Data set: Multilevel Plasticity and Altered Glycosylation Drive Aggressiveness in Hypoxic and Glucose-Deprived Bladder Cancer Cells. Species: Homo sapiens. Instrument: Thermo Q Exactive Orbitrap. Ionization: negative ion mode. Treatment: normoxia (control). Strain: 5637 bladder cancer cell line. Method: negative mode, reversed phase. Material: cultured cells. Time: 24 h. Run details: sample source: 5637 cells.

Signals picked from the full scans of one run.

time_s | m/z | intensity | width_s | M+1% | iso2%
134 | 75.0076 | 5.4e4 | 7 | - | -
136 | 144.9087 | 7.1e4 | 20 | - | -
136 | 263.8900 | 5.9e4 | 28 | - | -
136 | 299.8832 | 5.5e4 | 16 | - | -
137 | 103.0391 | 1.4e5 | 20 | - | -
137 | 201.0769 | 1.1e5 | 26 | - | -
137 | 152.8944 | 6.2e4 | 59 | - | -
140 | 289.0728 | 3.8e5 | 7 | - | -
140 | 214.8693 | 6.4e4 | 20 | - | -
141 | 258.9918 | 1.5e5 | 7 | - | -
141 | 279.8624 | 9.7e4 | 200 | - | -
141 | 218.9313 | 7.8e4 | 77 | - | -
141 | 168.9312 | 6.2e4 | 9 | - | -
141 | 296.8312 | 6.1e4 | 22 | - | -
142 | 145.0864 | 2.5e5 | 13 | - | -
142 | 137.0237 | 1.8e5 | 33 | - | -
142 | 178.9711 | 1.2e5 | 34 | - | -
142 | 187.9417 | 1.0e5 | 199 | - | -
142 | 326.8434 | 7.4e4 | 12 | - | -
142 | 290.8047 | 6.3e4 | 24 | - | -
142 | 199.0974 | 5.2e4 | 7 | - | -
143 | 326.8526 | 2.1e5 | 164 | - | -
143 | 243.0337 | 9.8e4 | 16 | - | -
143 | 305.8616 | 8.8e4 | 94 | - | -
143 | 310.9504 | 7.9e4 | 11 | - | -
143 | 198.9075 | 6.1e4 | 8 | - | -
143 | 289.0025 | 6.1e4 | 9 | - | -
143 | 376.8524 | 5.2e4 | 9 | - | -
145 | 322.8919 | 7.6e4 | 46 | - | -
145 | 369.8616 | 5.8e4 | 11 | - | -
145 | 75.0076 | 5.3e4 | 11 | - | -
146 | 203.0926 | 2.6e5 | 7 | - | -
146 | 241.1199 | 2.0e5 | 8 | - | -
147 | 239.0601 | 2.4e5 | 16 | - | -
147 | 242.9005 | 1.5e5 | 248 | - | -
147 | 157.0501 | 1.1e5 | 21 | - | -
149 | 305.9101 | 6.0e4 | 8 | - | -
150 | 467.8357 | 7.2e4 | 14 | - | -
150 | 294.8801 | 7.0e4 | 16 | - | -
150 | 165.0553 | 6.9e4 | 11 | - | -
150 | 424.7851 | 6.5e4 | 26 | - | -
151 | 143.0707 | 3.8e5 | 42 | - | -
151 | 247.1193 | 2.3e5 | 5 | - | -
151 | 236.0444 | 1.3e5 | 5 | - | -
151 | 316.8254 | 8.2e4 | 140 | - | -
151 | 358.9737 | 7.7e4 | 46 | - | -
151 | 208.0981 | 6.3e4 | 47 | - | -
151 | 308.9353 | 6.2e4 | 14 | - | -
151 | 165.0404 | 5.9e4 | 26 | - | -
151 | 159.9816 | 5.6e4 | 9 | - | -
153 | 326.8433 | 8.0e4 | 11 | - | -
154 | 84.9896 | 1.6e5 | 32 | - | -
154 | 190.9353 | 7.7e4 | 8 | - | -
154 | 362.8756 | 5.9e4 | 17 | - | -
155 | 339.0045 | 3.0e5 | 7 | - | -
155 | 343.0263 | 2.6e5 | 7 | - | -
155 | 315.0314 | 1.9e5 | 5 | - | -
155 | 277.0337 | 1.6e5 | 5 | - | -
155 | 152.9039 | 1.2e5 | 38 | - | -
155 | 148.9424 | 6.9e4 | 18 | - | -
157 | 354.9770 | 4.1e5 | 7 | - | -
157 | 361.9387 | 1.7e5 | 5 | - | -
157 | 344.9480 | 1.2e5 | 5 | - | -
157 | 215.0928 | 8.6e4 | 43 | - | -
157 | 225.0807 | 8.2e4 | 7 | - | -
157 | 144.9087 | 7.4e4 | 11 | - | -
157 | 212.9582 | 6.1e4 | 22 | - | -
157 | 177.9663 | 6.0e4 | 24 | - | -
158 | 185.0818 | 2.3e5 | 13 | - | -
158 | 242.8764 | 1.1e5 | 175 | - | -
158 | 174.9636 | 9.4e4 | 39 | - | -
159 | 253.0759 | 2.9e5 | 8 | - | -
159 | 205.1083 | 1.0e5 | 12 | - | -
159 | 122.0321 | 8.6e4 | 92 | - | -
159 | 246.9269 | 8.2e4 | 97 | - | -
159 | 167.0380 | 8.1e4 | 14 | - | -
159 | 438.8236 | 7.4e4 | 55 | - | -
161 | 210.9498 | 6.3e5 | 232 | - | -
161 | 106.9921 | 3.5e5 | 186 | - | -
161 | 200.9653 | 3.5e5 | 199 | - | -
161 | 115.0756 | 1.3e5 | 43 | - | -
161 | 230.9965 | 8.5e4 | 8 | - | -
161 | 121.9059 | 7.6e4 | 11 | - | -
161 | 113.9880 | 7.5e4 | 39 | - | -
162 | 273.0077 | 4.9e5 | 7 | - | -
162 | 257.0351 | 3.4e5 | 7 | - | -
162 | 210.9623 | 2.5e5 | 165 | - | -
162 | 261.0567 | 1.9e5 | 7 | - | -
162 | 194.9897 | 1.2e5 | 121 | - | -
162 | 199.0975 | 1.0e5 | 33 | - | -
162 | 187.8684 | 7.0e4 | 20 | - | -
163 | 441.1893 | 3.7e5 | 5 | - | -
163 | 270.9129 | 7.6e4 | 71 | - | -
163 | 324.7919 | 6.8e4 | 21 | - | -
165 | 179.0346 | 1.8e5 | 16 | - | -
165 | 245.9509 | 1.8e5 | 196 | - | -
165 | 256.8390 | 9.9e4 | 209 | - | -
165 | 231.0353 | 6.4e4 | 16 | - | -
165 | 101.9239 | 5.9e4 | 21 | - | -
166 | 217.1083 | 5.2e5 | 5 | - | -
166 | 259.0282 | 1.9e5 | 5 | - | -
166 | 289.0614 | 1.2e5 | 5 | - | -
166 | 165.0404 | 6.9e4 | 20 | - | -
167 | 211.0977 | 2.5e5 | 9 | - | -
167 | 135.0444 | 1.5e5 | 24 | - | -
167 | 168.0299 | 1.3e5 | 18 | - | -
167 | 175.9512 | 8.5e4 | 55 | - | -
167 | 257.9550 | 8.3e4 | 97 | - | -
167 | 168.9313 | 5.7e4 | 9 | - | -
168 | 240.8301 | 6.5e4 | 30 | - | -
168 | 187.8696 | 6.0e4 | 8 | - | -
170 | 195.8882 | 5.8e4 | 5 | - | -
171 | 261.1351 | 5.3e5 | 7 | - | -
171 | 128.9588 | 9.5e4 | 181 | - | -
171 | 321.8994 | 6.8e4 | 9 | - | -
171 | 176.9690 | 6.2e4 | 16 | - | -
172 | 174.9622 | 1.1e5 | 294 | - | -
172 | 152.9865 | 1.0e5 | 207 | - | -
172 | 216.8853 | 6.8e4 | 50 | - | -
172 | 324.8800 | 6.7e4 | 21 | - | -
172 | 341.8283 | 6.3e4 | 13 | - | -
172 | 332.7959 | 6.0e4 | 8 | - | -
174 | 165.0553 | 5.2e5 | 5 | - | -
174 | 307.1132 | 3.4e5 | 9 | - | -
174 | 127.0757 | 2.5e5 | 11 | - | -
174 | 270.9920 | 1.2e5 | 7 | - | -
174 | 149.0238 | 9.1e4 | 14 | - | -
174 | 168.9889 | 6.9e4 | 16 | - | -
175 | 165.9394 | 6.8e4 | 34 | - | -
175 | 320.9340 | 6.3e4 | 13 | - | -
175 | 308.9352 | 6.1e4 | 12 | - | -
175 | 344.9579 | 5.3e4 | 12 | - | -
176 | 275.9069 | 2.9e5 | 307 | - | -
176 | 156.9388 | 1.0e5 | 178 | - | -
176 | 201.1131 | 1.0e5 | 11 | - | -
176 | 294.8800 | 7.1e4 | 37 | - | -
176 | 317.8025 | 6.0e4 | 24 | - | -
178 | 236.9689 | 1.5e5 | 182 | - | -
178 | 378.8464 | 8.1e4 | 72 | - | -
178 | 424.7846 | 7.7e4 | 29 | - | -
178 | 460.1775 | 7.0e4 | 5 | - | -
178 | 144.1105 | 6.3e4 | 42 | - | -
178 | 270.9295 | 6.0e4 | 5 | - | -
178 | 185.9390 | 5.9e4 | 12 | - | -
179 | 296.9486 | 1.0e5 | 169 | - | -
179 | 226.8623 | 7.1e4 | 46 | - | -
179 | 392.8480 | 6.6e4 | 18 | - | -
179 | 376.8522 | 6.4e4 | 12 | - | -
180 | 423.1789 | 5.4e5 | 5 | - | -
180 | 145.0864 | 2.7e5 | 13 | - | -
180 | 230.9644 | 1.4e5 | 160 | - | -
180 | 267.9222 | 1.3e5 | 199 | - | -
180 | 214.8910 | 1.0e5 | 20 | - | -
180 | 268.8747 | 8.6e4 | 124 | - | -
180 | 290.8043 | 7.4e4 | 30 | - | -
182 | 252.9040 | 7.7e4 | 20 | - | -
182 | 129.9906 | 6.4e4 | 16 | - | -
182 | 162.9824 | 6.1e4 | 12 | - | -
182 | 316.8705 | 6.0e4 | 14 | - | -
183 | 240.8795 | 2.9e5 | 177 | - | -
183 | 175.0973 | 1.0e5 | 20 | - | -
183 | 287.0458 | 6.9e4 | 8 | - | -
183 | 192.9497 | 6.8e4 | 21 | - | -
184 | 333.0925 | 2.1e5 | 5 | - | -
184 | 323.0295 | 8.1e4 | 10 | - | -
184 | 258.9527 | 7.5e4 | 89 | - | -
186 | 182.9545 | 6.0e5 | 199 | - | -
186 | 189.1131 | 2.9e5 | 9 | - | -
186 | 229.9595 | 2.5e5 | 216 | - | -
186 | 187.8730 | 1.4e5 | 47 | - | -
186 | 288.8074 | 1.0e5 | 136 | - | -
186 | 168.9312 | 9.6e4 | 38 | - | -
186 | 212.9583 | 8.5e4 | 13 | - | -
186 | 120.8980 | 8.0e4 | 17 | - | -
187 | 188.9330 | 5.3e5 | 302 | - | -
187 | 154.0868 | 4.0e5 | 9 | - | -
187 | 315.8055 | 8.6e4 | 59 | - | -
187 | 299.8253 | 8.5e4 | 12 | - | -
187 | 187.8539 | 8.4e4 | 68 | - | -
187 | 205.9357 | 7.6e4 | 8 | - | -
187 | 163.0397 | 7.3e4 | 24 | - | -
187 | 360.8413 | 6.7e4 | 29 | - | -
187 | 311.8593 | 6.2e4 | 10 | - | -
188 | 178.9693 | 1.2e5 | 25 | - | -
188 | 303.0181 | 1.2e5 | 17 | - | -
188 | 214.8693 | 9.1e4 | 26 | - | -
188 | 121.9059 | 8.1e4 | 37 | - | -
188 | 296.8312 | 7.1e4 | 63 | - | -
189 | 271.0509 | 6.5e5 | 7 | - | -
189 | 209.0796 | 5.0e5 | 7 | - | -
189 | 275.0727 | 4.3e5 | 5 | - | -
189 | 125.0964 | 3.4e5 | 5 | - | -
189 | 276.9944 | 3.0e5 | 7 | - | -
189 | 332.7959 | 6.0e4 | 17 | - | -
191 | 228.0250 | 5.4e5 | 5 | - | -
191 | 281.0108 | 5.3e5 | 8 | - | -
191 | 268.9195 | 9.6e4 | 182 | - | -
191 | 229.9644 | 8.2e4 | 102 | - | -
191 | 283.8761 | 7.4e4 | 12 | - | -
191 | 185.9389 | 5.9e4 | 12 | - | -
